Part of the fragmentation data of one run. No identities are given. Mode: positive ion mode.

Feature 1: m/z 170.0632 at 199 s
(97.9906, 10)
(111.0264, 6)
(118.0645, 27)
(119.0737, 7)
(136.0192, 12)
(136.0686, 7)
(137.0361, 9)
(145.8396, 8)
(150.0364, 8)
(152.0518, 100)
(153.0578, 11)
(154.0483, 5)
(170.0627, 40)

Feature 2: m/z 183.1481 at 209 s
(97.9693, 7)
(98.9644, 7)
(105.0687, 12)
(121.1029, 6)
(125.0986, 9)
(130.0416, 8)
(132.0816, 9)
(141.9572, 8)
(147.0150, 9)
(156.1372, 100)
(157.1389, 10)
(160.1100, 9)
(174.0927, 8)
(183.1475, 20)

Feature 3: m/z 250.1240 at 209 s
(131.1052, 8)
(151.0622, 6)
(166.0716, 6)
(193.0816, 10)
(211.0780, 8)
(239.0662, 5)
(250.1248, 100)

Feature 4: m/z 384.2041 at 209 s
(86.9546, 4)
(133.0858, 6)
(153.0501, 4)
(155.1065, 4)
(156.1362, 4)
(177.1109, 4)
(178.1194, 8)
(181.0840, 4)
(183.1487, 15)
(184.1503, 5)
(199.1307, 4)
(205.1306, 100)
(213.1315, 4)
(223.1385, 5)
(345.2035, 4)
(354.1700, 4)
(382.1985, 4)
(384.2028, 11)

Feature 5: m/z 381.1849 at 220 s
(76.8756, 9)
(94.9513, 8)
(115.0340, 8)
(123.0796, 8)
(151.0809, 8)
(156.1389, 63)
(157.1431, 12)
(183.1487, 100)
(184.1524, 18)
(199.1217, 7)
(200.1557, 8)
(205.1285, 11)
(206.1262, 7)
(261.1444, 11)
(293.1965, 10)
(329.1330, 8)
(361.1837, 6)
(379.2154, 6)

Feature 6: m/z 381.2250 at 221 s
(156.1390, 36)
(157.1411, 7)
(183.1488, 100)
(184.1523, 18)
(185.1589, 5)
(188.0796, 4)
(195.1044, 6)
(197.1741, 4)
(205.1339, 10)
(252.1441, 5)
(261.1510, 5)
(280.1979, 5)
(331.1838, 5)
(343.1968, 5)
(361.2030, 4)
(379.1688, 5)
(379.2004, 5)
(381.2254, 19)

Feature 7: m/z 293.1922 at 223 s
(153.0526, 6)
(156.1381, 27)
(193.1239, 10)
(194.0827, 20)
(195.0883, 8)
(202.1232, 17)
(211.1281, 100)
(212.0959, 55)
(220.1307, 9)
(230.1060, 57)
(239.1081, 17)
(248.1164, 28)
(249.1205, 6)
(257.1151, 8)
(257.1485, 8)
(269.9330, 6)
(280.1907, 23)
(293.1949, 47)

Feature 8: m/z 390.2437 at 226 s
(97.0102, 12)
(149.0201, 12)
(178.0714, 10)
(178.1168, 16)
(205.1308, 100)
(206.1329, 45)
(207.1364, 9)
(216.0841, 9)
(287.1180, 9)
(339.9329, 9)
(356.2106, 9)
(357.2031, 11)
(370.2222, 33)
(372.2280, 12)
(374.2147, 33)
(375.2220, 13)
(376.2322, 18)
(388.2314, 14)

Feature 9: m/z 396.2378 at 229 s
(93.0673, 7)
(115.0532, 8)
(141.0531, 8)
(163.1092, 11)
(169.0989, 8)
(178.0725, 8)
(263.1489, 8)
(344.2059, 8)
(358.2174, 19)
(359.2227, 13)
(360.2325, 8)
(376.2300, 97)
(377.2348, 35)
(378.2254, 8)
(379.2301, 9)
(394.1004, 9)
(394.2403, 100)
(396.2421, 18)

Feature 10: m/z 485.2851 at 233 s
(159.1198, 40)
(160.1247, 35)
(191.1408, 32)
(199.1461, 69)
(227.1752, 51)
(293.1876, 40)
(319.2397, 38)
(333.1753, 47)
(337.2481, 77)
(366.1952, 44)
(412.2890, 100)
(413.2809, 67)
(430.2969, 56)
(448.3087, 73)
(466.3192, 87)
(473.2501, 47)
(483.2664, 45)
(485.2842, 71)

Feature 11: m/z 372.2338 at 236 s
(123.9459, 52)
(132.1091, 51)
(159.1190, 48)
(179.0708, 55)
(181.0835, 53)
(182.0918, 60)
(203.0711, 65)
(205.0823, 58)
(205.1414, 56)
(205.1678, 52)
(211.0925, 61)
(220.0809, 75)
(221.0820, 100)
(245.1381, 79)
(272.1170, 51)
(355.1218, 48)
(370.2095, 53)
(372.2324, 87)

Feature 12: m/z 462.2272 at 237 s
(157.0975, 10)
(161.1293, 11)
(199.1460, 16)
(201.1649, 7)
(209.1353, 8)
(211.1438, 12)
(213.1580, 17)
(225.1615, 8)
(227.1403, 19)
(227.1835, 7)
(241.1970, 8)
(295.2437, 8)
(319.2489, 14)
(337.2525, 30)
(355.2902, 7)
(412.2832, 100)
(430.2951, 76)
(448.3000, 30)

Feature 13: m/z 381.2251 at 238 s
(107.0853, 10)
(139.0375, 8)
(167.0693, 11)
(168.0798, 10)
(173.0986, 9)
(181.0862, 9)
(183.1512, 11)
(205.1205, 25)
(206.1231, 9)
(221.1164, 11)
(233.1138, 11)
(249.1090, 9)
(313.1790, 9)
(317.1758, 16)
(331.1880, 38)
(363.2174, 54)
(364.2204, 10)
(381.2254, 100)

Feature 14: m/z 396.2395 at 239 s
(97.0136, 9)
(152.0513, 9)
(154.1223, 6)
(166.0653, 9)
(188.0602, 6)
(205.1308, 8)
(211.2109, 6)
(267.1286, 7)
(344.2056, 8)
(347.1820, 6)
(358.2198, 23)
(359.2144, 7)
(376.2319, 74)
(377.2308, 22)
(378.2228, 7)
(393.2314, 9)
(394.2408, 100)
(396.2411, 14)

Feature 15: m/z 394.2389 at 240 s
(97.0106, 14)
(98.0164, 8)
(105.0698, 12)
(123.0235, 7)
(131.0816, 9)
(133.1009, 7)
(140.0506, 7)
(157.0995, 7)
(169.1028, 11)
(178.0644, 8)
(358.2126, 10)
(374.2149, 13)
(375.2203, 8)
(376.2312, 60)
(377.2304, 20)
(378.2300, 7)
(392.2246, 92)
(394.2393, 100)

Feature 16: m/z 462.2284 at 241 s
(145.1015, 9)
(147.1148, 7)
(158.0805, 6)
(185.1306, 7)
(199.1490, 11)
(209.1304, 10)
(211.1465, 13)
(213.1644, 13)
(227.1421, 11)
(227.1811, 8)
(241.1937, 14)
(319.2402, 8)
(337.2532, 29)
(412.2849, 100)
(430.2947, 67)
(448.3070, 12)
(460.1955, 7)
(462.2261, 7)

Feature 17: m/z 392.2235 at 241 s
(97.0096, 13)
(128.0613, 7)
(135.0790, 8)
(140.0499, 8)
(152.0500, 10)
(177.0869, 7)
(180.0863, 10)
(192.0842, 9)
(194.0950, 7)
(206.0980, 8)
(224.1093, 16)
(225.1074, 7)
(374.2141, 14)
(375.2140, 10)
(376.2330, 35)
(389.2397, 8)
(390.2189, 14)
(392.2237, 100)

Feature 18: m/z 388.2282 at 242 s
(124.0965, 8)
(135.1160, 7)
(149.0213, 13)
(156.0939, 7)
(163.0806, 7)
(177.0892, 7)
(179.0823, 7)
(205.1282, 22)
(210.1324, 7)
(220.0802, 8)
(224.1112, 9)
(319.1821, 8)
(332.2321, 9)
(356.2099, 10)
(372.1906, 14)
(386.1449, 10)
(386.2764, 9)
(388.2284, 100)

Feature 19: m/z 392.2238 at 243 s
(97.0084, 13)
(105.0672, 16)
(131.0847, 10)
(137.0394, 13)
(140.0488, 15)
(141.0305, 9)
(152.0545, 22)
(177.0897, 16)
(207.1031, 9)
(218.0881, 9)
(224.1091, 48)
(283.1481, 11)
(360.1974, 12)
(374.2124, 50)
(376.2313, 31)
(390.2197, 14)
(390.2352, 18)
(392.2249, 100)

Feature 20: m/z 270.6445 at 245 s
(121.0360, 31)
(137.0996, 26)
(145.1038, 30)
(169.0985, 37)
(171.1166, 39)
(195.1098, 47)
(199.1447, 28)
(202.0994, 39)
(212.1292, 28)
(214.1033, 28)
(231.1443, 42)
(252.1239, 51)
(253.1391, 89)
(253.1815, 26)
(255.1385, 30)
(255.1752, 33)
(262.1373, 100)
(269.0652, 37)

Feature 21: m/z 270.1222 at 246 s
(105.0709, 12)
(115.0595, 8)
(125.0933, 8)
(147.1152, 8)
(152.0563, 7)
(160.0740, 8)
(185.0703, 7)
(193.1093, 8)
(194.0778, 8)
(202.0983, 11)
(203.1002, 7)
(242.1295, 7)
(244.1284, 7)
(252.1105, 11)
(253.1372, 12)
(262.1380, 17)
(268.1553, 6)
(270.1243, 100)

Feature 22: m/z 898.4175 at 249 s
(126.0516, 9)
(138.0543, 13)
(161.9246, 7)
(168.0679, 10)
(186.0737, 16)
(204.0860, 100)
(205.0873, 21)
(222.0964, 12)
(300.1066, 17)
(336.1310, 11)
(412.2849, 8)
(488.2966, 10)
(491.2890, 8)
(504.2634, 11)
(512.7289, 7)
(640.8343, 10)
(701.8466, 8)
(796.8613, 8)

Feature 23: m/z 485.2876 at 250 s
(158.0807, 10)
(159.1163, 16)
(227.1420, 20)
(319.2429, 37)
(337.2517, 49)
(338.2560, 13)
(412.2840, 91)
(413.2806, 30)
(430.2955, 71)
(431.2973, 26)
(448.3018, 58)
(449.3092, 13)
(466.3153, 75)
(467.3183, 24)
(468.3209, 11)
(470.2871, 40)
(476.7796, 15)
(485.2921, 100)

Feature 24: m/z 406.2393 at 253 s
(97.0081, 11)
(105.0705, 14)
(107.0480, 18)
(140.0528, 20)
(152.0521, 27)
(159.1150, 13)
(224.1100, 28)
(234.0893, 14)
(236.1069, 12)
(268.1359, 11)
(278.1573, 13)
(386.2137, 11)
(388.2319, 80)
(389.2348, 14)
(390.2138, 14)
(390.2441, 22)
(404.2201, 19)
(406.2414, 100)

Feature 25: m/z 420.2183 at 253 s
(105.0702, 22)
(152.0518, 28)
(194.0619, 36)
(208.0788, 24)
(236.0752, 19)
(268.0993, 21)
(358.2182, 14)
(370.1824, 32)
(372.2353, 100)
(373.2021, 16)
(373.2337, 24)
(376.2287, 27)
(390.2448, 39)
(402.2110, 24)
(404.2264, 59)
(405.2258, 17)
(405.2574, 27)
(420.2191, 48)

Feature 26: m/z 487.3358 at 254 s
(100.1105, 4)
(114.1274, 37)
(116.1373, 4)
(135.1138, 4)
(146.1184, 6)
(160.1331, 6)
(206.0662, 4)
(207.1411, 5)
(210.0047, 4)
(210.1487, 5)
(211.1555, 6)
(249.1182, 4)
(260.1834, 9)
(326.6732, 4)
(360.2367, 22)
(361.2410, 5)
(381.1848, 4)
(487.3361, 100)

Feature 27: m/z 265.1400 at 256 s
(95.0813, 5)
(105.0718, 4)
(121.1013, 6)
(149.0953, 4)
(153.0595, 4)
(196.0502, 6)
(203.1531, 5)
(205.1300, 4)
(219.1992, 4)
(245.1119, 4)
(246.1763, 5)
(247.1626, 4)
(249.1773, 4)
(263.0870, 3)
(263.1182, 3)
(263.1635, 10)
(265.1404, 100)

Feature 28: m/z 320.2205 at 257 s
(105.0704, 8)
(107.0488, 15)
(123.1160, 3)
(131.0864, 3)
(135.0791, 4)
(143.0787, 5)
(145.1031, 5)
(146.0930, 3)
(168.1328, 7)
(169.1428, 4)
(206.0690, 4)
(217.1574, 4)
(236.1482, 4)
(239.0667, 4)
(263.1278, 4)
(273.1828, 4)
(286.2221, 5)
(320.2209, 100)

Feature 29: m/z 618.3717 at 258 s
(148.1099, 14)
(169.9377, 6)
(181.0065, 7)
(196.1337, 100)
(197.1357, 16)
(198.1446, 5)
(234.1841, 7)
(255.1254, 8)
(305.1613, 6)
(307.1885, 12)
(342.2172, 6)
(429.2519, 6)
(485.6744, 7)
(528.1473, 5)
(586.4700, 6)
(602.1636, 6)
(615.0115, 6)
(618.3705, 37)

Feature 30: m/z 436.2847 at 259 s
(145.0974, 15)
(146.0679, 12)
(152.0536, 14)
(194.0651, 11)
(224.0758, 19)
(358.2238, 12)
(370.1859, 16)
(372.2365, 100)
(373.2395, 32)
(386.1806, 11)
(388.1848, 14)
(390.2468, 77)
(391.2478, 38)
(392.2476, 13)
(402.2097, 11)
(418.2780, 37)
(419.2813, 18)
(436.2846, 12)

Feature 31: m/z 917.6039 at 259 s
(115.0871, 16)
(160.1318, 19)
(226.0552, 14)
(341.2780, 40)
(343.1046, 11)
(352.2216, 31)
(369.2760, 37)
(370.2763, 20)
(371.2334, 15)
(372.2353, 15)
(473.2419, 13)
(511.3545, 42)
(532.3085, 13)
(549.3353, 15)
(739.4824, 12)
(740.5554, 11)
(789.9882, 25)
(917.6006, 100)

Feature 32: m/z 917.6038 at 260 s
(115.0841, 28)
(282.1862, 13)
(341.2752, 28)
(352.2228, 90)
(353.2110, 15)
(369.2745, 60)
(370.2782, 22)
(371.2313, 22)
(511.3477, 33)
(587.1699, 19)
(587.2000, 20)
(589.2070, 14)
(593.2359, 16)
(677.9775, 13)
(790.0053, 14)
(888.8353, 22)
(900.5824, 14)
(917.6047, 100)

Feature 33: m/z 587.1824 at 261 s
(387.1936, 2)
(431.2094, 1)
(472.1465, 2)
(485.1173, 8)
(486.1599, 13)
(486.2466, 2)
(487.1609, 5)
(499.1326, 12)
(500.1348, 5)
(513.1494, 4)
(514.1538, 5)
(515.1558, 1)
(516.1602, 1)
(526.1474, 2)
(557.1335, 1)
(572.1517, 2)
(585.1667, 3)
(587.1848, 100)

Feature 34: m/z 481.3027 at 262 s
(105.0668, 13)
(172.1226, 11)
(206.1154, 12)
(209.1292, 16)
(213.1655, 16)
(218.1023, 11)
(239.1723, 24)
(281.1908, 9)
(333.1975, 9)
(337.2532, 22)
(338.2565, 18)
(426.3004, 100)
(427.3025, 36)
(444.3101, 41)
(445.3137, 27)
(446.3163, 9)
(462.3191, 15)
(481.3024, 21)

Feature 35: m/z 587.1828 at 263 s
(349.1951, 2)
(363.1155, 2)
(485.1206, 7)
(486.1614, 16)
(487.1642, 10)
(488.1694, 2)
(499.1306, 16)
(500.1389, 7)
(502.3123, 2)
(513.1420, 3)
(514.1532, 5)
(515.1566, 3)
(526.1530, 2)
(543.1224, 2)
(557.1407, 2)
(572.1600, 4)
(585.1678, 7)
(587.1850, 100)

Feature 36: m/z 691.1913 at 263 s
(472.1508, 12)
(528.1094, 9)
(543.1234, 12)
(544.1378, 16)
(554.1506, 10)
(556.1698, 46)
(557.1652, 13)
(558.1723, 16)
(574.1815, 16)
(590.1597, 10)
(599.1481, 23)
(600.1469, 30)
(617.1600, 11)
(644.1367, 9)
(673.1858, 20)
(688.4391, 14)
(689.1910, 13)
(691.1964, 100)

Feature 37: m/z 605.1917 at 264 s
(183.1397, 7)
(196.1350, 7)
(200.1028, 8)
(273.1083, 11)
(299.1365, 8)
(321.2032, 8)
(340.2181, 8)
(384.1877, 10)
(444.5463, 7)
(459.1393, 9)
(473.1524, 40)
(474.1555, 19)
(504.1119, 9)
(531.1730, 12)
(602.3410, 11)
(603.1779, 40)
(603.2968, 8)
(605.1899, 100)

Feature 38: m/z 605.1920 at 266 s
(193.1270, 3)
(263.0887, 4)
(392.1728, 3)
(406.0632, 5)
(424.2365, 4)
(473.1500, 24)
(474.1582, 14)
(475.1643, 8)
(506.7202, 4)
(513.1965, 6)
(517.1304, 7)
(526.5052, 5)
(531.0694, 4)
(560.1956, 3)
(586.2447, 3)
(603.1824, 12)
(603.2911, 4)
(605.1936, 100)

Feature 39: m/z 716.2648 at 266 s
(120.0786, 9)
(172.1108, 13)
(174.1276, 9)
(217.1326, 10)
(218.1359, 7)
(229.1350, 7)
(254.0047, 10)
(319.1804, 7)
(325.0730, 18)
(326.0772, 8)
(353.2607, 7)
(422.1307, 6)
(444.1542, 12)
(445.1602, 9)
(472.1419, 10)
(531.1840, 7)
(688.2653, 8)
(716.2674, 100)

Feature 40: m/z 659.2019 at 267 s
(179.1619, 7)
(378.1187, 7)
(414.0249, 8)
(420.2681, 8)
(423.1654, 6)
(486.1560, 9)
(512.1415, 28)
(513.1474, 15)
(514.1461, 7)
(553.2824, 7)
(557.1475, 10)
(559.1810, 7)
(569.1694, 7)
(586.1559, 6)
(587.1907, 14)
(588.1859, 11)
(656.3757, 7)
(659.2054, 100)

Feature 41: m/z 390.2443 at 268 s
(103.0533, 7)
(105.0686, 5)
(115.0531, 5)
(129.0710, 5)
(134.1005, 7)
(140.0526, 8)
(152.0540, 7)
(154.0677, 6)
(166.0696, 6)
(169.0993, 5)
(178.0676, 6)
(288.1783, 8)
(341.2213, 7)
(372.2343, 100)
(373.2339, 35)
(374.2427, 18)
(388.2328, 19)
(390.2443, 21)

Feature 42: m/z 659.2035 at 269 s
(131.0867, 5)
(269.1163, 5)
(393.2529, 5)
(425.1912, 5)
(463.7272, 6)
(485.1518, 6)
(486.1552, 6)
(506.2615, 5)
(512.1381, 18)
(513.1453, 10)
(515.1837, 5)
(526.1517, 5)
(570.1479, 5)
(586.1628, 6)
(587.1788, 23)
(588.1934, 6)
(657.1925, 5)
(659.2051, 100)

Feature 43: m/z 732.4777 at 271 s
(143.0762, 7)
(196.1331, 100)
(197.1363, 8)
(199.1110, 7)
(226.0508, 5)
(290.1770, 5)
(333.1939, 5)
(393.7151, 7)
(406.1986, 6)
(444.2754, 6)
(468.0143, 5)
(534.3400, 5)
(535.6445, 7)
(599.4453, 6)
(643.4420, 7)
(644.4548, 6)
(671.3649, 8)
(732.4814, 50)

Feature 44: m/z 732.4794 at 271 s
(134.0938, 7)
(181.1049, 6)
(196.1335, 100)
(197.1361, 19)
(226.0659, 6)
(308.1885, 10)
(321.2127, 5)
(379.2165, 5)
(383.1716, 6)
(402.6562, 8)
(415.1512, 8)
(437.1993, 8)
(473.0336, 8)
(503.2940, 9)
(643.4395, 6)
(644.4305, 8)
(729.2698, 8)
(732.4783, 60)

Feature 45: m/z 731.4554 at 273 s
(105.0748, 5)
(148.1139, 5)
(149.1144, 6)
(196.1323, 100)
(197.1291, 10)
(268.1899, 5)
(347.1717, 5)
(367.1623, 7)
(368.0546, 7)
(381.2782, 9)
(393.6558, 6)
(444.2087, 8)
(465.2980, 6)
(479.2393, 7)
(599.4645, 6)
(615.1361, 6)
(643.4404, 11)
(731.4575, 29)

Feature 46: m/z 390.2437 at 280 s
(103.0563, 19)
(117.0719, 20)
(131.0860, 13)
(133.0973, 15)
(140.0525, 16)
(145.1000, 16)
(152.0544, 15)
(166.0683, 20)
(178.0677, 17)
(224.1125, 13)
(340.2036, 14)
(356.2033, 13)
(358.2188, 13)
(372.2364, 92)
(373.2376, 32)
(374.2163, 14)
(388.2295, 54)
(390.2449, 100)

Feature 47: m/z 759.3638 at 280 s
(126.0547, 36)
(138.0534, 20)
(144.0655, 22)
(163.8565, 6)
(168.0639, 18)
(186.0751, 25)
(204.0857, 100)
(205.0952, 8)
(222.0976, 8)
(300.1063, 22)
(336.1252, 19)
(424.2435, 32)
(425.2534, 16)
(426.2435, 11)
(444.2142, 8)
(445.2250, 7)
(556.2814, 9)
(759.3615, 8)

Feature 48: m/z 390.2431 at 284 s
(97.0075, 12)
(105.0704, 21)
(111.0273, 15)
(131.0829, 15)
(149.0234, 14)
(152.0508, 27)
(166.0795, 13)
(179.0759, 14)
(204.0868, 14)
(218.0981, 13)
(342.1863, 14)
(342.2232, 13)
(356.2010, 16)
(358.2211, 15)
(372.2308, 31)
(374.2141, 16)
(388.2305, 75)
(390.2425, 100)

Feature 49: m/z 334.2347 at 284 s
(107.0503, 12)
(107.0833, 4)
(123.1203, 4)
(160.1882, 6)
(171.1090, 6)
(205.1366, 5)
(263.0441, 6)
(273.0432, 7)
(315.1969, 4)
(331.1748, 5)
(332.1546, 7)
(332.1862, 13)
(332.2262, 3)
(334.2378, 100)

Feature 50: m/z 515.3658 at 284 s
(100.1091, 8)
(114.1277, 30)
(122.0733, 8)
(160.1339, 5)
(172.1351, 6)
(174.1511, 13)
(205.1223, 13)
(210.1471, 5)
(281.1807, 9)
(332.1858, 6)
(334.1920, 5)
(374.7292, 7)
(405.1469, 13)
(467.7115, 8)
(511.0508, 9)
(512.3333, 8)
(513.3784, 6)
(515.3663, 100)

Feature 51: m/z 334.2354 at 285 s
(99.0811, 4)
(107.0488, 16)
(117.0677, 5)
(123.1164, 12)
(127.0810, 5)
(135.0780, 4)
(136.0826, 3)
(152.1076, 8)
(198.1120, 3)
(200.1651, 4)
(203.1070, 4)
(207.1328, 3)
(309.7135, 5)
(317.2047, 5)
(318.2168, 3)
(332.1846, 5)
(332.2750, 4)
(334.2367, 100)

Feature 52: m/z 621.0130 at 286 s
(98.0046, 9)
(182.0329, 14)
(183.9970, 9)
(255.0038, 9)
(265.0719, 11)
(287.1550, 8)
(288.9981, 8)
(301.0442, 22)
(303.0375, 13)
(316.2861, 10)
(333.1995, 10)
(335.2091, 11)
(433.7447, 8)
(532.9698, 8)
(617.0276, 12)
(618.0214, 57)
(619.0207, 100)
(621.0186, 18)

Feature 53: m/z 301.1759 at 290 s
(62.9790, 35)
(122.0798, 26)
(172.9950, 34)
(173.0499, 34)
(205.1361, 44)
(226.1553, 34)
(229.1019, 34)
(256.2635, 100)
(260.2684, 27)
(278.7180, 37)
(281.1874, 37)
(299.1888, 23)
(301.1765, 80)

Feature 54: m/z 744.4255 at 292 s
(102.0541, 5)
(139.0723, 8)
(268.1855, 6)
(333.2043, 5)
(358.1074, 7)
(372.2561, 5)
(380.2181, 9)
(380.7086, 4)
(433.2597, 6)
(437.1925, 33)
(452.2602, 4)
(462.7863, 5)
(483.3043, 5)
(546.3860, 5)
(616.9054, 5)
(742.4197, 8)
(742.5023, 7)
(744.4301, 100)

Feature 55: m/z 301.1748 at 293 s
(109.0965, 31)
(122.0779, 24)
(147.1162, 16)
(158.1164, 19)
(235.2077, 20)
(242.2413, 32)
(256.2609, 100)
(263.1277, 19)
(286.2739, 23)
(298.2225, 19)
(299.1954, 13)
(301.1753, 51)

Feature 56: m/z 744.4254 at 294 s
(268.1923, 8)
(316.1603, 5)
(317.1970, 4)
(334.2173, 6)
(367.1817, 8)
(380.7050, 6)
(390.1835, 6)
(397.1851, 17)
(402.7083, 6)
(423.2587, 7)
(437.1921, 28)
(438.1951, 7)
(458.2112, 6)
(469.2656, 5)
(536.3033, 7)
(733.4656, 6)
(742.4144, 26)
(744.4282, 100)

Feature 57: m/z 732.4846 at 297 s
(109.1015, 4)
(268.1921, 7)
(269.1918, 3)
(290.1711, 5)
(381.2734, 5)
(382.2725, 3)
(403.2541, 4)
(420.2864, 9)
(465.3001, 3)
(488.3465, 3)
(534.3438, 3)
(545.3731, 5)
(599.4517, 9)
(600.4573, 3)
(643.4386, 22)
(644.4468, 6)
(730.4056, 3)
(732.4885, 100)

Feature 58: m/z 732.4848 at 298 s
(268.1921, 8)
(269.1961, 5)
(290.1776, 4)
(381.2777, 4)
(382.2739, 4)
(403.2559, 3)
(420.2796, 5)
(421.2813, 3)
(437.2168, 4)
(488.3438, 6)
(489.3432, 3)
(534.3511, 3)
(545.3652, 5)
(599.4503, 8)
(643.4396, 23)
(644.4406, 11)
(730.4083, 3)
(732.4884, 100)

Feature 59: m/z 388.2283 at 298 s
(97.0094, 16)
(131.0867, 12)
(149.0204, 16)
(157.0980, 13)
(166.0736, 10)
(168.0942, 14)
(178.0703, 27)
(181.0824, 19)
(269.3194, 10)
(292.1883, 14)
(342.1916, 17)
(356.2041, 22)
(358.2142, 18)
(370.2058, 10)
(372.2358, 24)
(373.2311, 10)
(374.2157, 32)
(388.2289, 100)

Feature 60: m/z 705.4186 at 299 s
(109.1020, 10)
(134.0973, 9)
(135.1023, 6)
(145.1008, 6)
(155.1056, 15)
(207.0991, 7)
(240.1965, 11)
(268.1902, 100)
(324.1655, 6)
(358.2384, 15)
(381.2740, 87)
(438.2081, 7)
(494.3515, 8)
(496.3174, 6)
(621.4543, 22)
(687.4274, 7)
(703.3230, 7)
(705.4177, 10)

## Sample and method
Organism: Cyanobacteria
Instrument: maXis
Preparation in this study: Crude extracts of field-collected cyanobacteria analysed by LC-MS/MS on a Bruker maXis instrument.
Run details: method: maXis LC-MS/MS; material: field-collected marine cyanobacteria crude extract
Title: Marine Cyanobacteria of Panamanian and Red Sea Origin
